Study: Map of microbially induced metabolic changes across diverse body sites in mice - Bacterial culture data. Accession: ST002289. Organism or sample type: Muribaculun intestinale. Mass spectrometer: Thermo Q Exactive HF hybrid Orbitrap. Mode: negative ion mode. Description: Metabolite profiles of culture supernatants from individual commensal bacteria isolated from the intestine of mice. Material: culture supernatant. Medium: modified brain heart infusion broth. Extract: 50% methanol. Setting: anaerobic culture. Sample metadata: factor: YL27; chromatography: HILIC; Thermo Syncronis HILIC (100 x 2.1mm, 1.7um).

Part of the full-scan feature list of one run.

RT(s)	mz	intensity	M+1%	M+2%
518	349.161	1.9e4	-	-
518	402.234	1.9e4	-	-
518	217.118	1.7e4	-	-
518	361.135	1.1e4	-	-
519	244.140	9.5e4	-	-
519	532.235	1.9e4	-	-
520	677.335	1.1e5	29	-
520	172.946	2.6e4	-	-
520	274.151	2.5e4	-	-
520	443.630	1.8e4	28	-
520	318.129	1.7e4	-	-
520	201.051	1.4e4	-	-
520	169.952	1.3e4	-	-
520	115.944	1.2e4	-	-
520	313.187	7.5e4	-	-
520	362.049	5.3e4	13	-
520	100.926	4.3e4	-	-
520	549.214	2.8e4	-	-
520	211.083	2.7e4	-	-
520	260.087	2.7e4	-	-
520	283.103	2.4e4	-	-
520	268.104	2.2e4	-	-
520	316.059	1.8e4	-	-
520	300.048	1.7e4	-	-
520	259.021	1.6e4	-	-
521	375.114	9.5e4	15	-
521	282.119	7.2e4	-	-
521	260.135	4.3e4	-	-
521	469.276	4.0e4	29	-
521	259.140	2.4e4	-	-
521	239.015	2.1e4	-	-
521	487.208	1.8e4	47	-
521	460.222	1.4e4	-	-
521	538.703	1.0e4	-	-
522	142.928	7.9e4	-	-
522	102.932	7.8e4	-	-
522	117.919	7.3e4	-	-
522	129.936	6.3e4	-	-
522	145.931	5.0e4	-	-
522	114.988	3.7e4	-	-
522	128.928	3.6e4	-	-
522	226.965	2.6e4	-	-
522	174.925	2.1e4	-	-
522	163.897	1.9e4	-	-
522	160.935	1.7e4	-	-
522	157.900	1.4e4	-	-
522	83.931	1.3e4	-	-
522	270.156	1.3e4	-	-
522	189.920	1.1e4	-	-
522	303.166	1.1e4	-	-
522	119.907	1.0e4	-	-
523	302.146	5.1e4	-	-
523	217.118	2.1e4	-	-
523	97.931	2.1e4	-	-
523	162.838	1.9e4	-	-
523	157.967	1.5e4	-	-
523	245.946	1.4e4	-	-
523	301.161	4.6e4	-	-
523	331.161	3.8e4	-	-
523	345.176	2.3e4	-	-
523	160.841	1.8e4	-	-
523	361.171	1.7e4	-	-
523	540.169	1.4e4	-	-
523	378.186	1.3e4	-	-
524	273.156	3.1e4	-	-
524	96.951	2.9e4	-	-
525	61.988	5.3e4	-	-
525	621.198	1.8e4	-	-
525	210.949	1.2e4	-	-
525	228.063	1.2e4	-	-
526	229.936	8.7e4	-	-
526	347.155	6.3e4	-	-
526	292.922	6.0e4	-	-
526	226.829	5.8e4	-	-
526	296.819	4.5e4	-	-
526	188.941	4.5e4	-	-
526	243.930	3.5e4	-	-
526	203.103	3.3e4	-	-
526	117.019	2.1e4	-	-
526	80.963	2.1e4	-	-
526	395.239	2.0e4	-	-
526	179.884	1.9e4	-	-
526	382.074	1.8e4	-	-
526	251.876	1.8e4	-	-
526	186.933	1.7e4	-	-
526	185.946	1.6e4	-	-
526	314.904	1.5e4	-	-
526	227.936	1.3e4	-	-
526	288.130	1.2e4	-	-
526	246.061	1.1e4	-	-
526	180.899	1.0e4	-	-
526	190.017	7.5e4	-	-
526	216.927	6.6e4	-	-
526	88.988	6.4e4	-	-
526	57.975	4.9e4	-	-
526	287.993	3.9e4	-	-
526	260.124	3.8e4	-	-
526	504.145	2.7e4	18	-
526	241.891	2.4e4	-	-
526	237.896	2.4e4	-	-
526	180.930	2.3e4	-	-
526	129.019	2.2e4	-	-
526	202.119	2.0e4	-	-
526	157.930	1.7e4	-	-
526	224.881	1.6e4	-	-
526	186.964	1.5e4	-	-
526	386.276	1.4e4	-	-
526	84.009	1.4e4	-	-
526	304.066	1.3e4	-	-
526	119.975	1.3e4	-	-
526	229.951	1.2e4	-	-
526	390.868	1.2e4	-	-
526	289.942	1.1e4	-	-
526	333.998	1.1e4	-	-
526	195.886	1.1e4	-	-
526	217.853	1.0e4	-	-
527	61.988	9.7e4	-	-
527	208.916	8.2e4	-	-
527	112.040	8.1e4	-	-
527	251.912	6.1e4	-	-
527	137.035	5.5e4	8	-
527	101.024	5.3e4	-	-
527	278.897	5.0e4	-	-
527	216.853	4.6e4	-	-
527	133.014	1.9e4	-	-
527	248.908	1.7e4	-	-
527	402.197	1.4e4	-	-
527	306.967	1.3e4	-	-
527	260.887	1.2e4	-	-
527	180.921	1.0e4	-	-
528	165.018	8.7e4	8	-
528	178.948	7.2e4	-	-
528	275.124	6.0e4	-	-
528	304.913	3.9e4	-	-
528	242.942	3.9e4	-	-
528	215.066	2.2e4	-	-
528	531.192	2.2e4	20	-
528	403.134	2.1e4	18	-
528	550.189	1.9e4	38	-
528	515.317	1.8e4	-	-
528	149.045	1.7e4	-	-
528	549.177	1.6e4	-	-
528	288.107	1.1e4	-	-
528	296.064	5.1e4	9	30
528	195.905	1.6e4	-	-
528	503.208	1.1e4	-	-
529	282.156	4.2e4	15	-
529	172.910	1.1e4	-	-
530	114.934	3.9e4	-	-
530	118.926	2.0e4	-	-
530	174.913	1.1e4	-	-
531	117.928	8.9e4	7	-
531	171.910	7.3e4	-	-
531	301.198	1.2e4	-	-
531	273.192	1.9e4	-	-
531	97.931	1.5e4	-	-
532	100.926	3.3e4	-	-
533	132.867	1.1e5	-	-
533	243.967	8.5e4	-	-
533	134.864	5.9e4	-	-
533	134.865	3.9e4	-	-
533	136.862	2.5e4	-	-
533	202.957	1.1e4	-	-
534	100.926	4.1e4	-	-
534	145.931	3.8e4	-	-
534	100.914	2.1e4	-	-
534	115.897	1.8e4	-	-
535	117.919	7.2e4	-	-
535	100.926	4.2e4	-	-
536	201.957	1.0e5	-	-
536	188.949	2.4e4	-	-
536	157.967	1.8e4	-	-
536	160.935	1.8e4	-	-
536	172.946	1.6e4	-	-
537	101.941	2.2e4	-	-
537	176.959	1.6e4	-	-
538	100.926	5.6e4	-	-
538	578.686	2.9e4	56	-
538	273.977	1.5e4	-	-
538	173.962	1.1e4	-	-
540	245.946	1.7e4	-	-
541	102.932	9.4e4	2	-
541	117.919	8.3e4	-	-
542	331.106	2.7e4	-	-
543	97.931	3.2e4	-	-
544	117.924	2.4e4	-	-
544	100.914	2.3e4	-	-
544	144.890	1.1e4	-	-
544	142.928	9.8e4	-	-
545	146.921	5.4e4	-	-
545	115.943	2.0e4	-	-
545	102.937	1.9e4	-	-
545	144.955	1.2e4	-	-
546	100.926	6.8e4	-	-
546	158.900	1.3e4	-	-
547	83.930	1.4e4	-	-
548	100.952	2.2e4	-	-
549	183.933	6.2e4	-	-
550	100.926	6.3e4	-	-
550	144.891	1.1e4	-	-
551	100.914	2.2e4	-	-
551	101.924	1.5e4	-	-
552	117.928	7.7e4	-	-
552	100.926	6.2e4	-	-
552	100.952	2.3e4	-	-
552	331.106	2.2e4	-	-
552	115.897	2.0e4	-	-
553	192.928	4.3e4	-	-
553	132.867	5.8e4	-	-
554	331.103	1.1e4	-	-
555	100.926	6.2e4	-	-
556	100.926	6.4e4	-	-
556	144.955	1.1e4	-	-
557	100.914	2.2e4	-	-
557	146.927	1.9e4	-	-
558	115.944	1.9e4	11	-
558	137.891	1.9e4	-	-
559	174.925	1.3e4	-	-
559	331.107	2.2e4	-	-
559	145.926	2.1e4	-	-
559	119.924	1.5e4	-	-
560	100.926	5.9e4	7	-
560	83.930	1.3e4	-	-
560	286.094	1.1e4	-	-
560	155.873	1.1e4	-	-
564	224.802	2.0e4	-	-
564	144.066	1.7e4	-	-
565	100.926	5.8e4	-	-
567	145.931	2.5e4	-	-
567	119.924	1.3e4	-	-
567	117.055	1.1e4	-	-
569	100.952	2.1e4	-	-
569	179.055	3.2e4	-	-
569	115.897	1.8e4	-	-
571	101.941	2.8e4	-	-
571	119.924	1.3e4	-	-
572	117.919	7.4e4	-	-
573	101.941	2.7e4	-	-
573	189.920	2.6e4	-	-
573	119.924	1.3e4	-	-
573	158.900	1.1e4	-	-
574	100.926	5.5e4	-	-
574	116.035	3.3e4	-	-
575	128.928	3.4e4	-	-
575	83.930	1.5e4	-	-
578	101.941	2.5e4	-	-
578	100.914	1.9e4	-	-
580	100.926	4.2e4	-	-
581	101.941	2.7e4	-	-
581	100.926	5.6e4	-	-
581	117.924	2.1e4	-	-
581	352.852	1.2e4	-	-
582	328.809	3.3e4	-	-
583	312.835	4.2e4	-	-
583	331.107	1.8e4	-	-
584	132.900	3.1e4	-	-
584	145.931	1.8e4	-	-
584	136.892	1.6e4	-	-
585	115.944	1.6e4	-	-
586	100.914	1.7e4	-	-
586	179.891	1.4e4	-	-
587	96.969	3.5e4	-	-
587	97.931	2.4e4	-	-
587	101.941	2.5e4	-	-
587	83.930	1.3e4	-	-
591	100.926	4.2e4	-	-
591	195.050	1.4e4	-	-
591	83.930	1.1e4	-	-
591	313.835	1.1e4	-	-
591	179.055	1.4e4	-	-
592	119.907	4.7e4	-	-
592	116.035	3.1e4	5	-
593	146.927	1.6e4	-	-
593	115.943	1.4e4	-	-
596	96.969	2.9e4	-	-
596	179.055	1.1e4	-	-
597	100.926	4.4e4	-	-
597	100.914	1.5e4	-	-
598	101.941	2.0e4	-	-
603	96.969	2.2e4	-	-
604	100.926	3.4e4	-	-
604	331.107	1.3e4	-	-
604	146.927	1.3e4	-	-
604	115.897	1.1e4	-	-
604	164.897	1.0e4	-	-
606	96.969	2.7e4	-	-
606	101.941	1.8e4	-	-
607	100.914	1.3e4	-	-
608	97.931	1.6e4	-	-
612	101.941	1.6e4	-	-
613	114.934	1.9e4	-	-
613	146.927	1.1e4	-	-
615	97.931	1.4e4	-	-
617	101.941	1.8e4	-	-
619	100.914	1.1e4	-	-
620	101.941	1.6e4	-	-
621	117.924	1.1e4	-	-
623	116.035	2.4e4	-	-
625	100.926	2.6e4	-	-
626	144.066	1.3e4	-	-
626	100.914	1.0e4	-	-
627	117.919	3.6e4	-	-
628	171.946	2.4e4	-	-
628	101.941	1.7e4	-	-
629	100.926	2.6e4	-	-
629	146.927	1.1e4	-	-
631	100.926	2.2e4	-	-
631	116.035	2.7e4	-	-
634	146.923	2.9e4	-	-
636	209.833	2.6e4	-	-
637	215.867	1.0e5	-	-
637	205.839	1.0e5	-	-
637	207.836	8.8e4	-	-
637	217.864	6.5e4	-	-
637	225.896	4.5e4	4	28
637	127.870	2.0e4	-	-
637	257.818	1.2e4	-	-
637	219.862	1.1e4	-	-
638	125.873	2.9e4	-	-
638	116.035	2.5e4	-	-
644	116.035	2.1e4	-	-
646	96.969	1.1e4	-	-
650	114.934	1.1e4	-	-
650	116.035	2.3e4	-	-
651	100.926	2.2e4	-	-
652	96.960	9.1e4	-	-
652	257.818	1.2e4	-	-
653	155.865	1.5e4	-	-
654	197.807	4.6e4	-	-
654	117.928	2.6e4	9	-
654	199.804	2.1e4	-	-
656	195.810	3.6e4	-	-
656	101.941	1.1e4	-	-
657	96.969	1.1e4	-	-
664	117.919	2.7e4	-	-
667	117.919	2.9e4	-	-
667	116.035	2.2e4	-	-
671	117.928	2.7e4	-	-
674	116.035	2.1e4	-	-
675	114.934	1.3e4	-	-
680	117.919	3.1e4	-	-
681	142.928	3.9e4	-	-
681	146.923	3.1e4	-	-
682	331.107	1.0e4	-	-
683	100.926	1.4e4	-	-
686	117.928	2.4e4	-	-
687	117.919	2.7e4	-	-
687	331.106	1.1e4	15	-
688	116.035	2.1e4	-	-
688	100.926	1.6e4	-	-
690	117.919	2.5e4	-	-
691	116.035	1.9e4	-	-
695	116.920	1.0e5	-	-
695	117.928	2.7e4	-	-
697	101.941	1.0e4	-	-
697	192.928	3.7e4	-	-
698	117.919	2.7e4	-	-
707	100.926	1.5e4	8	-
712	128.928	1.9e4	-	-
716	100.926	1.6e4	-	-
716	114.934	1.3e4	-	-
